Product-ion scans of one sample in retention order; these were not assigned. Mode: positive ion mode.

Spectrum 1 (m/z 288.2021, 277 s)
130.065 | 4 / 144.046 | 4 / 146.059 | 6 / 147.067 | 8 / 158.061 | 10 / 159.069 | 100 / 160.071 | 10 / 162.055 | 27 / 172.076 | 18 / 173.080 | 4 / 175.063 | 50 / 176.069 | 7 / 186.089 | 27 / 188.072 | 14 / 200.103 | 4 / 270.187 | 4 / 286.182 | 19

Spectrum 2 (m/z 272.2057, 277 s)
146.061 | 5 / 158.058 | 4 / 159.069 | 100 / 160.073 | 14 / 168.080 | 9 / 172.077 | 50 / 173.081 | 7 / 174.085 | 4 / 175.060 | 8 / 184.075 | 37 / 185.083 | 20 / 186.082 | 5 / 198.088 | 4 / 214.119 | 3 / 270.186 | 43

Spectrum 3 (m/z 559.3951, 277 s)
141.122 | 7 / 171.145 | 9 / 173.085 | 6 / 211.132 | 8 / 245.112 | 6 / 260.165 | 7 / 266.110 | 10 / 267.099 | 6 / 270.183 | 30 / 271.182 | 24 / 272.201 | 100 / 273.196 | 11 / 283.243 | 6 / 286.180 | 12 / 287.183 | 5 / 288.200 | 90 / 289.200 | 20 / 290.193 | 7 / 333.084 | 6 / 431.179 | 8 / 435.359 | 6 / 451.207 | 6

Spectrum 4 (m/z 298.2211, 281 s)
130.062 | 2 / 144.071 | 1 / 146.057 | 2 / 158.062 | 3 / 159.067 | 44 / 160.070 | 8 / 172.075 | 30 / 173.080 | 9 / 175.062 | 2 / 184.076 | 3 / 186.090 | 3 / 196.078 | 2 / 198.090 | 2 / 199.097 | 2 / 200.102 | 2 / 202.089 | 3 / 210.090 | 4 / 211.100 | 1 / 224.108 | 2 / 225.122 | 2 / 296.200 | 6 / 298.217 | 100

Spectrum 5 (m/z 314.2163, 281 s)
146.059 | 14 / 156.045 | 14 / 158.058 | 35 / 159.068 | 100 / 160.076 | 33 / 162.056 | 25 / 172.075 | 79 / 174.056 | 20 / 175.060 | 76 / 176.063 | 11 / 184.075 | 71 / 185.083 | 46 / 186.089 | 24 / 188.066 | 40 / 196.072 | 35 / 198.088 | 32 / 199.096 | 17 / 211.095 | 12 / 212.110 | 13 / 216.099 | 14 / 296.197 | 31 / 312.204 | 19

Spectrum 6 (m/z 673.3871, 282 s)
140.993 | 11 / 142.998 | 10 / 169.049 | 25 / 171.011 | 10 / 183.095 | 11 / 203.031 | 9 / 211.124 | 13 / 224.068 | 8 / 247.051 | 9 / 305.126 | 8 / 315.104 | 86 / 316.112 | 16 / 326.163 | 8 / 333.106 | 8 / 349.140 | 8 / 357.186 | 10 / 381.262 | 70 / 383.260 | 8 / 503.249 | 15 / 527.314 | 23 / 528.336 | 12 / 673.382 | 100

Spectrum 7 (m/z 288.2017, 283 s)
146.061 | 4 / 147.069 | 4 / 158.059 | 1 / 159.068 | 7 / 162.057 | 1 / 172.076 | 1 / 174.055 | 1 / 175.064 | 26 / 176.067 | 4 / 186.057 | 6 / 187.060 | 1 / 188.070 | 10 / 189.077 | 2 / 202.085 | 1 / 286.182 | 6 / 288.198 | 100

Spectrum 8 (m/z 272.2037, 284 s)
146.055 | 2 / 147.070 | 2 / 158.063 | 2 / 159.067 | 46 / 159.187 | 3 / 160.071 | 5 / 168.077 | 2 / 169.083 | 3 / 172.076 | 14 / 173.079 | 5 / 175.066 | 12 / 177.039 | 2 / 184.076 | 18 / 185.080 | 13 / 186.080 | 5 / 187.080 | 5 / 188.071 | 2 / 198.095 | 2 / 229.945 | 4 / 253.870 | 3 / 270.186 | 42 / 272.200 | 100

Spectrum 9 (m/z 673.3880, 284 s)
129.057 | 8 / 185.015 | 7 / 205.018 | 7 / 211.129 | 11 / 233.029 | 6 / 245.026 | 7 / 257.100 | 8 / 269.108 | 6 / 313.240 | 6 / 315.105 | 99 / 333.119 | 11 / 357.206 | 10 / 358.202 | 8 / 363.238 | 7 / 381.257 | 100 / 382.262 | 38 / 409.172 | 6 / 503.242 | 33 / 504.252 | 9 / 527.313 | 34 / 527.472 | 8 / 528.313 | 16

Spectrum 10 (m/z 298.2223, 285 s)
145.055 | 4 / 146.060 | 3 / 158.061 | 5 / 159.068 | 100 / 160.073 | 14 / 172.075 | 79 / 173.082 | 23 / 183.070 | 4 / 184.074 | 8 / 185.080 | 3 / 186.093 | 6 / 196.074 | 4 / 198.094 | 9 / 199.101 | 3 / 210.089 | 6 / 211.097 | 4 / 296.200 | 17

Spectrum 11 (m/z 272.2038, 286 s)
131.063 | 5 / 132.079 | 6 / 145.048 | 8 / 146.063 | 7 / 148.073 | 4 / 159.067 | 100 / 160.070 | 11 / 168.081 | 10 / 172.076 | 48 / 173.084 | 5 / 174.092 | 7 / 175.061 | 44 / 184.071 | 69 / 185.081 | 56 / 186.093 | 11 / 188.077 | 6 / 198.091 | 5 / 200.083 | 5 / 225.760 | 8 / 243.159 | 5 / 270.184 | 43 / 270.312 | 4

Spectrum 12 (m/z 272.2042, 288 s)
69.076 | 7 / 104.046 | 8 / 130.068 | 14 / 149.947 | 8 / 159.066 | 100 / 160.075 | 19 / 162.054 | 8 / 167.058 | 10 / 172.072 | 55 / 173.075 | 10 / 175.061 | 36 / 184.076 | 37 / 185.081 | 50 / 186.080 | 14 / 187.092 | 18 / 188.073 | 21 / 198.090 | 8 / 201.075 | 7 / 202.107 | 10 / 270.184 | 90

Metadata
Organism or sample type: Pseudomonas aeruginosa
Mass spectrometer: microTOF LC
Genotype: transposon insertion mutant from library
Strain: PA14
Extract: ethyl acetate/methanol
Dataset: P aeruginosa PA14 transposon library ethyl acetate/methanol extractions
